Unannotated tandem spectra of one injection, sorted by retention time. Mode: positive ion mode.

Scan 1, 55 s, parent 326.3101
109.1003 (11), 117.0901 (6), 138.1403 (6), 141.1121 (8), 151.1519 (7), 153.1284 (17), 155.0163 (6), 173.1529 (7), 202.1862 (6), 265.0233 (7), 265.2532 (9), 267.2676 (10), 268.2662 (7), 273.1536 (7), 285.2776 (100), 286.2800 (58), 303.2857 (33), 304.2916 (20)

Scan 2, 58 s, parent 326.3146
95.0867 (8), 111.0757 (7), 135.1146 (13), 141.0861 (8), 151.1440 (8), 159.9914 (8), 165.1652 (8), 173.1541 (7), 179.1818 (7), 181.9817 (9), 249.2611 (7), 267.2654 (26), 285.2775 (100), 286.2869 (31), 287.3207 (8), 303.2901 (23), 307.2271 (7), 326.3117 (9)

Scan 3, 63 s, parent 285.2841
97.1000 (54), 111.1144 (54), 117.0905 (81), 123.1147 (54), 129.0915 (65), 131.1053 (45), 139.1100 (55), 145.1245 (84), 153.1284 (72), 159.1394 (62), 183.1086 (39), 195.1728 (46), 201.1857 (45), 229.2222 (41), 243.2344 (100), 247.2217 (45), 265.2540 (41), 268.2569 (41)

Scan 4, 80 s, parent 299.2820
95.0809 (10), 97.1012 (7), 117.0912 (7), 125.0965 (10), 143.1053 (6), 145.1197 (7), 149.0208 (7), 165.1577 (12), 181.1540 (6), 215.2039 (7), 223.2013 (6), 239.2347 (23), 240.8878 (6), 257.2475 (100), 258.2503 (34), 275.2581 (47), 276.2620 (15), 277.2633 (11)

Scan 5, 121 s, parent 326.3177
93.0696 (6), 95.0856 (14), 123.1151 (7), 135.0891 (6), 136.0823 (8), 149.1316 (11), 171.1358 (6), 178.1612 (7), 187.1713 (7), 211.9901 (7), 255.1323 (7), 268.2664 (6), 285.2784 (100), 286.2851 (18), 303.2893 (13), 304.2977 (10), 304.9939 (7), 324.3358 (7)

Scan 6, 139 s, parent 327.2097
94.0735 (7), 109.1002 (9), 123.1174 (10), 135.1215 (6), 167.9620 (10), 169.1339 (6), 199.1752 (7), 219.2063 (6), 225.0465 (8), 229.1210 (7), 267.2714 (18), 284.2688 (7), 285.2793 (100), 286.2794 (26), 288.0490 (6), 289.0328 (10), 291.1617 (8), 303.2887 (16)

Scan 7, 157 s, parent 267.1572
116.0607 (14), 120.0821 (13), 135.0799 (9), 141.0742 (7), 144.0057 (7), 171.1436 (8), 202.0870 (10), 207.1022 (11), 217.0891 (8), 218.0950 (9), 229.2159 (11), 233.2321 (8), 249.1101 (26), 249.1456 (13), 250.0294 (8), 250.1131 (13), 265.1403 (43), 267.1568 (100)

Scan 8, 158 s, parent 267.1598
102.0956 (7), 120.0816 (7), 131.0521 (11), 133.0633 (6), 142.0773 (9), 157.0622 (8), 160.0543 (10), 173.0607 (7), 191.1797 (11), 193.1303 (7), 207.1004 (14), 221.1087 (7), 229.2152 (9), 231.1085 (7), 249.1115 (31), 250.1196 (8), 265.1389 (32), 267.1560 (100)

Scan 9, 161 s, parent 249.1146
115.0541 (17), 116.0603 (9), 129.0696 (14), 132.9533 (8), 161.1024 (10), 176.0782 (8), 177.0960 (9), 187.0782 (14), 203.9255 (9), 205.0884 (9), 213.1120 (10), 216.0797 (8), 218.0816 (8), 221.1191 (9), 233.1130 (9), 247.0880 (10), 247.1283 (10), 249.1126 (100)

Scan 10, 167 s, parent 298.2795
103.0803 (9), 107.0808 (9), 109.1008 (15), 147.0799 (10), 165.1652 (9), 177.0961 (9), 180.0851 (9), 186.0161 (9), 237.9836 (9), 257.1943 (9), 257.2462 (100), 258.1102 (11), 258.2509 (10), 261.1258 (15), 275.2570 (32), 280.1407 (16), 281.2599 (9), 288.1098 (9)

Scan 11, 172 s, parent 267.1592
105.0700 (2), 109.1012 (3), 123.0711 (2), 125.1353 (2), 127.1517 (2), 131.0483 (2), 140.1196 (2), 163.1301 (2), 169.0693 (2), 195.0082 (2), 205.0894 (3), 209.1133 (5), 211.0939 (3), 214.1000 (2), 237.0889 (2), 249.1124 (3), 265.1363 (14), 267.1564 (100)

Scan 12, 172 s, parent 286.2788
99.0749 (33), 103.0732 (30), 109.0608 (32), 117.0924 (33), 131.1039 (42), 132.1065 (36), 145.1029 (38), 181.1218 (30), 183.0992 (39), 201.0879 (42), 219.0799 (35), 227.1123 (33), 233.1199 (42), 251.1279 (33), 269.1343 (38), 284.2602 (35), 284.2958 (33), 286.2819 (100)

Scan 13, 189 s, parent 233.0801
90.9661 (4), 108.0954 (3), 110.9752 (4), 122.0323 (3), 135.9479 (3), 169.1495 (3), 174.1348 (4), 189.0410 (3), 191.1041 (2), 206.1547 (4), 206.9662 (3), 213.0801 (3), 214.1200 (2), 217.1010 (3), 226.9685 (4), 231.0996 (4), 233.0788 (100)

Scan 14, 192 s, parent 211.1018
95.0867 (8), 105.0345 (28), 106.0414 (15), 109.1003 (8), 121.0963 (7), 125.9825 (7), 133.1014 (7), 147.9814 (8), 148.0806 (7), 149.0607 (100), 150.0631 (19), 152.0724 (8), 163.1479 (7), 168.0188 (7), 175.1069 (8), 193.1276 (8), 193.1608 (7), 208.0603 (7)

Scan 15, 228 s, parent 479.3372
111.0129 (6), 120.0823 (6), 143.1101 (6), 155.1105 (7), 170.1024 (7), 188.1046 (7), 218.0483 (6), 237.1472 (6), 247.1375 (6), 251.1623 (100), 252.1641 (25), 286.0754 (6), 293.0819 (7), 320.1604 (6), 323.1842 (6), 335.2249 (8), 434.1966 (6), 442.2122 (6)

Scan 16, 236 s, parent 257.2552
105.0328 (24), 106.0379 (7), 107.0850 (7), 112.1197 (8), 117.0870 (7), 125.1265 (7), 135.1194 (12), 139.1541 (11), 150.1418 (8), 163.0752 (100), 164.0785 (12), 212.1837 (7), 212.2046 (19), 219.0995 (8), 219.2082 (15), 224.1262 (7), 227.0735 (7), 255.0882 (8)

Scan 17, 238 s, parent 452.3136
103.0199 (17), 110.0704 (30), 111.0431 (20), 133.0841 (17), 203.1061 (16), 211.1316 (17), 223.1331 (18), 252.1278 (17), 261.1131 (34), 277.1443 (17), 328.1987 (18), 399.2121 (16), 401.2645 (17), 433.2049 (100), 434.2087 (79), 435.2173 (25), 450.2388 (22), 452.3121 (50)

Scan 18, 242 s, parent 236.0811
105.0330 (33), 106.0465 (5), 117.0910 (9), 123.0116 (5), 150.0492 (5), 156.0951 (4), 163.0753 (100), 164.0736 (5), 179.0968 (3), 191.0830 (4), 195.1138 (5), 202.9955 (4), 214.0957 (5), 219.2046 (4), 226.1038 (5), 229.0761 (5), 236.0818 (19)

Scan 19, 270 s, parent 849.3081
201.0095 (20), 219.0150 (16), 237.0274 (14), 261.0245 (22), 279.0378 (15), 280.0411 (11), 293.1815 (19), 297.0537 (11), 311.1901 (64), 329.2032 (20), 353.2004 (18), 473.2372 (30), 635.2890 (24), 636.3005 (14), 675.9875 (11), 689.3384 (11), 807.9990 (39), 849.3063 (100)

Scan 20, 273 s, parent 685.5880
95.0887 (3), 97.0609 (3), 133.0864 (3), 146.0914 (3), 183.1731 (3), 206.1320 (3), 240.2323 (100), 241.2328 (26), 242.2342 (5), 267.0796 (3), 333.1951 (3), 343.2948 (91), 344.3004 (28), 345.2990 (8), 365.2828 (6), 366.2797 (3), 670.6465 (3), 685.5829 (34)

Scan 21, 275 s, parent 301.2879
132.0448 (4), 146.1178 (5), 161.1277 (4), 165.1219 (5), 174.9912 (5), 221.0501 (5), 227.1094 (5), 232.1951 (4), 234.0224 (7), 238.1924 (5), 240.2319 (100), 241.2339 (20), 242.1021 (7), 242.2352 (8), 256.1752 (5), 258.2591 (10), 265.1983 (5), 283.0636 (6)

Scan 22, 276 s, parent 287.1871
103.0771 (31), 106.0869 (52), 109.1003 (21), 113.0650 (20), 121.1016 (18), 129.0577 (18), 135.1147 (20), 143.1125 (18), 149.1374 (21), 170.1154 (23), 195.0750 (19), 236.2388 (27), 240.2316 (57), 245.0736 (38), 246.0849 (20), 254.2476 (64), 272.2606 (76), 285.2864 (100)

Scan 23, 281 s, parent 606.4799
122.9542 (10), 260.2327 (9), 263.2510 (14), 280.2606 (23), 282.2744 (8), 290.7039 (8), 291.1960 (13), 294.1138 (8), 298.2757 (36), 299.2768 (9), 313.1774 (20), 316.2853 (100), 317.2879 (23), 369.1833 (8), 397.2120 (8), 418.2668 (8), 513.3409 (8), 587.3510 (9)

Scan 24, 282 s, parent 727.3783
105.0700 (11), 127.0776 (7), 135.0568 (8), 245.1181 (8), 261.0610 (18), 262.0677 (13), 316.2786 (22), 336.1680 (7), 338.1137 (8), 365.1186 (9), 370.1811 (8), 409.1622 (100), 410.1645 (36), 411.1677 (10), 418.0513 (8), 441.1285 (10), 518.1767 (11), 634.3476 (7)

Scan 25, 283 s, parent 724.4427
108.0747 (8), 177.1304 (7), 264.2470 (7), 283.0399 (7), 316.2790 (11), 338.2637 (11), 339.1345 (7), 358.8094 (7), 406.0132 (8), 407.4702 (7), 409.1620 (100), 409.2385 (7), 410.1592 (25), 423.1358 (8), 430.1415 (8), 617.8122 (7), 647.6867 (10), 721.4535 (8)

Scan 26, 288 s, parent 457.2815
119.0831 (6), 123.1196 (6), 137.0629 (5), 142.9508 (6), 147.0432 (5), 190.1086 (5), 201.1528 (6), 229.1543 (5), 235.1216 (5), 235.2100 (6), 259.1302 (5), 313.2117 (6), 399.2397 (5), 423.2284 (6), 423.2833 (5), 436.2495 (6), 455.1295 (16), 457.2762 (100)

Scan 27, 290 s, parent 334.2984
120.0374 (6), 149.0584 (6), 163.0336 (6), 207.1378 (6), 216.0710 (7), 220.1110 (6), 223.0983 (8), 251.2287 (7), 267.1508 (6), 269.2639 (6), 277.1705 (6), 283.1704 (7), 311.1726 (6), 315.1568 (6), 316.2832 (66), 317.2879 (10), 332.1961 (9), 334.2943 (100)

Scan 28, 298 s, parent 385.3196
97.1039 (8), 112.0880 (9), 115.0947 (12), 141.9613 (9), 151.0738 (9), 155.1130 (9), 164.0176 (9), 166.9845 (9), 175.1227 (8), 209.0365 (9), 213.0396 (9), 264.1374 (10), 291.1926 (10), 314.1519 (10), 361.1674 (9), 368.0920 (9), 383.3614 (21), 385.3146 (100)

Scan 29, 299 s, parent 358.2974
115.0883 (5), 119.0267 (4), 135.1169 (6), 149.0571 (4), 163.0741 (11), 201.1584 (4), 203.0719 (4), 217.1097 (5), 237.2206 (4), 289.1247 (4), 296.1052 (4), 299.2170 (19), 300.2233 (5), 313.1554 (4), 315.1746 (4), 341.1938 (8), 341.2689 (4), 358.2943 (100)

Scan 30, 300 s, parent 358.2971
109.0359 (4), 115.0846 (6), 135.0892 (4), 163.0740 (16), 165.0861 (5), 171.0657 (4), 185.1630 (4), 207.1493 (4), 216.2055 (4), 226.2263 (6), 245.1183 (4), 246.9582 (4), 274.0976 (4), 277.2169 (4), 287.2710 (4), 297.2542 (5), 299.2184 (16), 358.2941 (100)

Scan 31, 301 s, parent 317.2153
115.0873 (8), 141.0625 (8), 149.0586 (14), 159.0900 (9), 179.1446 (8), 200.1305 (8), 205.1775 (9), 229.1197 (15), 257.2565 (13), 258.0529 (8), 265.1432 (8), 269.0847 (8), 281.1934 (11), 298.2455 (8), 299.2042 (100), 300.2047 (16), 301.2069 (14), 315.2982 (15)

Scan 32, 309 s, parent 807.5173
126.0529 (4), 268.2639 (8), 290.2456 (6), 335.3032 (10), 336.3101 (2), 390.3023 (2), 390.8007 (3), 393.3089 (100), 394.3121 (31), 395.3161 (4), 409.2720 (2)

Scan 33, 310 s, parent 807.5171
149.1567 (6), 221.0234 (6), 246.0280 (6), 266.1639 (6), 268.2594 (9), 270.2716 (6), 275.0364 (6), 290.2491 (9), 323.3878 (6), 335.2989 (13), 336.3359 (6), 393.3095 (100), 394.3136 (21), 395.3138 (7), 397.2083 (8), 437.1999 (14), 438.1985 (17), 455.1955 (6)

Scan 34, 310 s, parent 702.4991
161.0166 (6), 240.2711 (17), 262.0765 (6), 263.0946 (7), 270.2791 (26), 288.2894 (100), 289.2912 (32), 314.9840 (6), 344.2024 (7), 387.2477 (7), 393.2937 (9), 415.2171 (10), 437.1966 (7), 456.1801 (6), 480.3481 (6), 563.7095 (6), 589.1547 (6), 702.4976 (25)

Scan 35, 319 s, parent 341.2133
101.0238 (5), 107.0830 (4), 114.0478 (4), 116.9859 (4), 121.0635 (3), 121.1007 (4), 122.0675 (4), 141.9637 (4), 145.1006 (4), 162.1388 (4), 163.0775 (11), 189.1101 (3), 201.0711 (3), 210.1188 (3), 262.1186 (4), 277.2095 (6), 301.1662 (3), 341.2113 (100)

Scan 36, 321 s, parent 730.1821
105.0361 (12), 149.0577 (28), 197.0089 (18), 215.0264 (15), 267.0305 (9), 284.0711 (9), 323.1947 (11), 337.0986 (22), 361.0273 (9), 413.2707 (10), 416.0643 (64), 417.0669 (14), 419.2434 (10), 434.0737 (100), 435.0826 (24), 448.0983 (9), 517.5117 (9), 572.7518 (9)

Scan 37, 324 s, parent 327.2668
103.0723 (7), 128.0654 (7), 145.0994 (8), 187.1646 (7), 189.1175 (8), 226.2170 (100), 227.2201 (27), 248.0154 (7), 259.0566 (7), 283.1806 (7), 285.2756 (16), 286.2891 (16), 287.2939 (8), 289.0421 (7), 299.2660 (10), 303.2912 (11), 304.2931 (8), 327.2628 (47)

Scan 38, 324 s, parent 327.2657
106.0508 (14), 123.0769 (7), 137.1319 (6), 145.0978 (12), 217.1982 (7), 226.2152 (100), 227.2199 (10), 275.1999 (7), 285.2785 (27), 286.2850 (8), 291.1994 (7), 293.2071 (9), 299.2701 (7), 303.2897 (6), 311.2322 (7), 313.2365 (7), 325.2305 (7), 327.2634 (48)

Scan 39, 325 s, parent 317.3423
89.0798 (16), 105.0359 (21), 106.0301 (12), 106.0465 (16), 113.0203 (12), 149.0585 (100), 151.0632 (15), 153.1345 (13), 171.1256 (16), 179.1473 (13), 192.0517 (13), 205.1968 (14), 206.1034 (13), 210.0640 (13), 217.1978 (13), 239.2092 (17), 243.2202 (14), 273.8147 (14)

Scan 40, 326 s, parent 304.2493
123.1130 (6), 149.1324 (6), 169.1615 (6), 183.1126 (4), 191.1809 (8), 201.1204 (4), 209.1916 (8), 227.2024 (6), 233.1836 (4), 240.2631 (5), 254.2875 (8), 266.2863 (18), 269.2099 (39), 270.2137 (14), 284.2958 (100), 285.2973 (33), 286.3003 (5), 302.3051 (33)

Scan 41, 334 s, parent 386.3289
107.0973 (9), 120.0659 (7), 137.0955 (9), 163.1099 (6), 171.0320 (7), 211.0882 (7), 215.1778 (7), 231.1329 (7), 254.2442 (9), 255.0723 (8), 327.2896 (7), 345.2029 (11), 351.2279 (7), 352.2869 (7), 367.1277 (7), 367.2458 (8), 384.3181 (7), 386.3258 (100)

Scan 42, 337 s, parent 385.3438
116.0715 (6), 119.0983 (6), 129.9989 (8), 131.0892 (6), 140.9799 (6), 171.1047 (6), 172.0892 (6), 181.1191 (7), 229.1271 (6), 302.2261 (7), 322.3138 (22), 339.2029 (7), 339.3288 (8), 340.6924 (8), 341.1219 (6), 347.2781 (6), 383.1993 (13), 385.3415 (100)

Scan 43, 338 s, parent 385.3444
84.0781 (9), 101.0597 (8), 113.0583 (8), 123.0424 (8), 130.0852 (15), 146.0408 (9), 167.1488 (8), 185.1116 (8), 195.1026 (8), 243.1487 (8), 260.1201 (9), 282.1309 (15), 322.3103 (29), 323.3096 (11), 339.3387 (9), 365.2327 (8), 382.2704 (9), 385.3428 (100)

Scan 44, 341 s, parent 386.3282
113.0604 (6), 120.0614 (4), 127.0799 (5), 131.0847 (5), 132.0721 (4), 144.1345 (5), 173.0136 (5), 226.0169 (5), 253.2368 (4), 265.1042 (5), 325.1659 (5), 329.1623 (5), 329.2453 (5), 344.7115 (5), 367.1730 (5), 384.2203 (5), 384.3333 (7), 386.3242 (100)

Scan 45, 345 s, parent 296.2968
95.0867 (5), 109.1013 (4), 125.0619 (4), 131.1051 (4), 137.0954 (4), 152.0797 (3), 179.1418 (5), 196.1703 (4), 217.1963 (4), 219.2067 (5), 223.1269 (4), 237.2185 (4), 243.2045 (4), 255.2371 (6), 257.2471 (15), 279.2349 (4), 294.2098 (7), 296.2961 (100)

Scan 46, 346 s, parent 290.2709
105.0700 (19), 135.1172 (21), 143.1063 (28), 149.1329 (42), 153.1266 (20), 157.1254 (32), 163.1474 (19), 167.1405 (23), 171.1369 (45), 185.1506 (40), 199.1703 (39), 219.2089 (65), 220.2146 (29), 235.1995 (36), 237.2205 (97), 246.1901 (20), 255.2318 (100), 256.2327 (24)

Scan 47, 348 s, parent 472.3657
93.0735 (2), 123.1218 (2), 128.1242 (2), 137.0908 (2), 139.0766 (3), 213.1671 (2), 219.2064 (3), 236.1500 (14), 237.1593 (3), 244.0859 (2), 273.1306 (3), 278.1445 (3), 434.2128 (4), 444.7366 (2), 454.3518 (7), 455.3494 (4), 456.3637 (3), 472.3637 (100)

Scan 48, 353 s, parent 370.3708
111.0779 (7), 132.0654 (7), 144.1037 (9), 151.1471 (8), 187.0128 (12), 219.1683 (8), 232.8560 (8), 266.2094 (11), 268.9804 (7), 307.1647 (8), 319.2327 (13), 329.1266 (9), 340.2121 (8), 341.1883 (9), 347.1561 (8), 368.1482 (12), 368.2485 (9), 370.3683 (100)

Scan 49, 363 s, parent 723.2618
235.0787 (5), 235.1031 (5), 267.1474 (5), 324.1782 (4), 343.1525 (8), 365.1284 (12), 381.1089 (100), 382.1133 (34), 382.2606 (4), 383.1069 (10), 384.1168 (6), 425.2240 (5), 427.1049 (5), 444.7782 (4), 497.2614 (4), 555.8771 (4), 569.7104 (4), 611.7684 (5)

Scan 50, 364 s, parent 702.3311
105.0335 (11), 163.0756 (36), 164.0786 (5), 343.1539 (21), 344.1561 (6), 360.1797 (2), 365.1365 (100)

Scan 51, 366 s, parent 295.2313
93.0711 (16), 95.0485 (11), 109.1023 (9), 123.0799 (10), 123.1171 (18), 133.0981 (19), 135.1193 (9), 149.1338 (10), 151.1121 (52), 161.1349 (11), 163.1497 (9), 231.2095 (12), 249.2212 (26), 257.2445 (10), 259.2057 (21), 277.2164 (100), 278.2209 (20), 279.2180 (9)

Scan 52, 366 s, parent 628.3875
105.0334 (38), 107.0397 (5), 145.1054 (5), 163.0757 (100), 164.0818 (19), 165.0760 (7), 196.0731 (5), 232.1376 (6), 237.2085 (5), 251.0619 (5), 258.2159 (5), 265.1433 (6), 286.2358 (10), 330.2030 (10), 341.1994 (5), 342.2528 (8), 344.1494 (7), 626.2971 (12)

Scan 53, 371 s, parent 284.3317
95.0848 (13), 101.0658 (10), 107.0840 (14), 109.1008 (12), 119.0875 (10), 123.1159 (16), 147.1184 (10), 149.1328 (12), 165.1641 (13), 175.1435 (14), 179.1414 (17), 191.1050 (10), 197.1557 (15), 237.2217 (24), 239.2360 (16), 265.2469 (11), 267.2301 (24), 284.3297 (100)

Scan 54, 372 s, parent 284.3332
109.1024 (7), 111.1158 (8), 121.1018 (8), 125.1332 (9), 135.1170 (7), 149.1311 (7), 151.1508 (11), 163.1415 (9), 175.1494 (12), 193.1609 (12), 219.2108 (11), 231.2073 (8), 238.2177 (8), 247.2097 (7), 247.2371 (7), 265.2598 (7), 268.2333 (8), 284.3315 (100)

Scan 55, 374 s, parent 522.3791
131.0870 (8), 137.0978 (9), 143.1081 (21), 209.1588 (11), 239.1313 (24), 245.1587 (12), 257.1415 (31), 275.1537 (21), 276.1587 (10), 293.1626 (17), 301.1455 (10), 338.7605 (10), 435.3099 (18), 439.3023 (20), 457.3159 (21), 458.3232 (17), 475.3234 (26), 522.3771 (100)

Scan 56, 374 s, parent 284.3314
97.1027 (7), 105.0693 (11), 109.1014 (9), 119.0853 (8), 121.0990 (7), 139.1155 (6), 202.1889 (8), 219.2100 (7), 231.2075 (7), 239.2090 (5), 243.2283 (7), 247.2394 (8), 249.2205 (6), 257.1439 (7), 265.2115 (11), 267.2341 (11), 275.1465 (7), 284.3320 (100)

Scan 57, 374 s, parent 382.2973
91.0553 (7), 111.0778 (6), 209.0882 (6), 209.1164 (15), 219.1398 (6), 254.0974 (13), 291.1978 (8), 315.1931 (7), 316.1407 (6), 324.3262 (100), 325.3320 (7), 345.2454 (8), 347.2599 (17), 348.2531 (6), 359.1452 (9), 363.2527 (7), 380.2548 (6), 380.3170 (7)

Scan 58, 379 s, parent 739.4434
120.0636 (3), 142.9383 (20), 163.9818 (3), 221.1357 (3), 225.1420 (3), 237.2266 (4), 310.2734 (3), 341.2652 (8), 363.2518 (3), 391.3733 (3), 438.1921 (4), 439.1708 (3), 443.2042 (100), 444.2068 (21), 445.0804 (3), 445.2054 (9), 450.3722 (3), 736.4540 (4)

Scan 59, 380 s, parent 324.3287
91.0552 (6), 105.0700 (7), 109.1044 (7), 113.0921 (7), 139.1117 (6), 163.1519 (8), 209.1873 (13), 211.1400 (6), 221.1801 (6), 231.1781 (8), 235.2070 (7), 285.2739 (29), 287.2264 (7), 301.1004 (7), 303.1790 (8), 307.2307 (8), 322.2329 (11), 324.3250 (100)

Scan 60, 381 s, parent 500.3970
107.0833 (7), 109.0608 (7), 131.0824 (8), 151.0761 (7), 155.0633 (7), 221.1298 (7), 236.1466 (27), 259.1558 (7), 295.1651 (7), 359.2029 (16), 390.2964 (7), 393.1847 (12), 418.2077 (9), 421.2364 (8), 424.2327 (7), 482.3717 (12), 497.3535 (9), 500.3929 (100)

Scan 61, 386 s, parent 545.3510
291.2307 (16), 319.2221 (13), 326.2190 (11), 329.2069 (17), 342.2053 (15), 343.2241 (44), 344.2214 (10), 371.2088 (12), 387.2491 (19), 403.2313 (21), 404.2367 (15), 409.1764 (14), 429.2592 (11), 485.3525 (11), 529.3716 (47), 530.3723 (34), 543.3369 (18), 545.3436 (100)

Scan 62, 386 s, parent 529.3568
107.0870 (14), 123.1130 (16), 227.1362 (14), 233.1491 (23), 235.1033 (15), 241.2119 (14), 247.1318 (20), 258.1870 (19), 287.2062 (15), 295.1856 (14), 300.2585 (15), 387.2411 (18), 403.2342 (24), 413.2715 (34), 415.2766 (16), 527.3328 (24), 527.4780 (24), 529.3510 (100)

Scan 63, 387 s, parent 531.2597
89.0572 (3), 107.0067 (5), 133.0871 (5), 227.1991 (3), 239.0921 (4), 265.1042 (3), 339.2919 (5), 357.2994 (4), 413.2710 (9), 427.3033 (3), 431.2722 (4), 447.3047 (3), 452.3901 (3), 471.3049 (7), 511.3295 (3), 529.2294 (3), 529.3461 (34), 531.2564 (100)

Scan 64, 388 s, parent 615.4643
119.0896 (5), 188.1126 (7), 193.1441 (6), 201.1611 (5), 291.2262 (9), 309.2551 (6), 319.2234 (100), 320.2256 (25), 321.2401 (24), 322.2451 (12), 390.7520 (6), 470.3006 (7), 509.9547 (7), 517.0189 (6), 540.2897 (6), 584.4155 (5), 595.4398 (8), 597.4597 (9)

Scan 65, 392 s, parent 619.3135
142.9374 (4), 195.0605 (2), 239.0848 (2), 265.1018 (3), 317.2105 (4), 319.2249 (13), 320.2288 (10), 321.2389 (21), 322.2440 (4), 323.2423 (3), 363.2498 (2), 455.3320 (2), 499.3593 (13), 500.3683 (4), 515.3656 (2), 516.3499 (2), 617.3951 (2), 619.3093 (100)

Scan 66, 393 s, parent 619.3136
142.9382 (3), 221.0819 (2), 239.0865 (3), 243.1180 (3), 265.1011 (2), 287.1468 (3), 309.1299 (1), 319.2229 (3), 321.2397 (2), 427.2939 (2), 455.3216 (2), 499.3589 (11), 500.3656 (5), 501.3643 (2), 515.3496 (2), 539.3530 (2), 540.4351 (2), 619.3093 (100)

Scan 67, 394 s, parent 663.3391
142.9400 (5), 195.0581 (3), 221.0665 (3), 239.0881 (4), 265.1030 (3), 287.1504 (5), 499.3550 (3), 543.3847 (18), 544.3852 (5), 545.4001 (3), 559.3844 (5), 561.3945 (4), 562.4090 (3), 563.4041 (3), 564.4013 (3), 583.3669 (3), 660.5215 (3), 663.3341 (100)

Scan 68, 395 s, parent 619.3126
142.9371 (4), 151.0383 (3), 193.0667 (3), 222.2042 (4), 239.0831 (6), 257.2557 (5), 287.1435 (4), 309.1260 (4), 319.2097 (4), 320.2242 (4), 321.2211 (4), 495.3360 (3), 499.3009 (4), 499.3589 (11), 500.3679 (8), 515.3560 (5), 539.4109 (21), 619.3099 (100)

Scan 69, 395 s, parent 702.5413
109.1023 (4), 129.0666 (5), 133.1023 (4), 173.0999 (4), 203.9709 (4), 265.1171 (4), 288.2583 (4), 301.1693 (4), 315.1956 (5), 561.3967 (6), 587.4113 (6), 605.4232 (100), 606.4208 (28), 607.4282 (9), 620.0875 (4), 621.3945 (4), 686.5268 (6), 702.5352 (19)

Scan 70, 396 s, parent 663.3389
142.9393 (2), 195.0570 (2), 239.0839 (6), 265.0994 (3), 319.2299 (3), 365.1441 (2), 499.3674 (2), 543.3860 (17), 544.3932 (5), 559.3788 (3), 561.3953 (6), 562.4025 (3), 563.4017 (2), 583.4471 (5), 584.4491 (4), 616.3750 (2), 660.5313 (2), 663.3365 (100)

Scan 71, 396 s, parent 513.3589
99.0457 (4), 133.0858 (7), 175.0936 (4), 177.1128 (7), 232.1312 (4), 254.1393 (4), 277.1406 (6), 279.2098 (5), 297.2145 (4), 319.2075 (5), 327.2016 (6), 397.2711 (6), 414.7627 (6), 495.3873 (9), 508.3500 (6), 511.2890 (5), 511.3434 (18), 513.3539 (100)

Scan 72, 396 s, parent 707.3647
239.0841 (6), 283.1580 (6), 423.2667 (6), 437.2986 (4), 491.3296 (6), 543.3835 (5), 587.4106 (34), 588.4191 (12), 589.4064 (4), 589.4505 (4), 605.2164 (4), 605.4161 (8), 606.4269 (29), 607.4319 (12), 608.4266 (7), 704.5437 (6), 705.4137 (4), 707.3627 (100)

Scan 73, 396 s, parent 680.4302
119.0158 (5), 155.1004 (5), 171.0058 (5), 197.1238 (5), 221.1451 (5), 289.1778 (5), 301.2693 (7), 349.1849 (5), 351.2492 (18), 352.2477 (6), 468.3193 (5), 522.7442 (5), 583.4412 (10), 600.4681 (100), 601.4689 (26), 602.4780 (15), 605.4225 (21), 616.0394 (5)

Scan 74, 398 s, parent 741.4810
157.1025 (7), 201.0116 (8), 209.1829 (8), 344.2280 (8), 389.1306 (7), 417.1250 (7), 437.2962 (8), 453.2927 (7), 463.1106 (7), 483.3755 (8), 554.7386 (7), 644.4928 (87), 645.4938 (30), 646.4953 (17), 647.5046 (10), 649.4493 (100), 665.4205 (13), 729.5469 (9)

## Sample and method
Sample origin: Homo sapiens
Mass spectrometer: maXis
Preparation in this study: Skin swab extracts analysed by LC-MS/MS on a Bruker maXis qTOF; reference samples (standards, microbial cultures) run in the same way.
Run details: material: skin swab
Dataset: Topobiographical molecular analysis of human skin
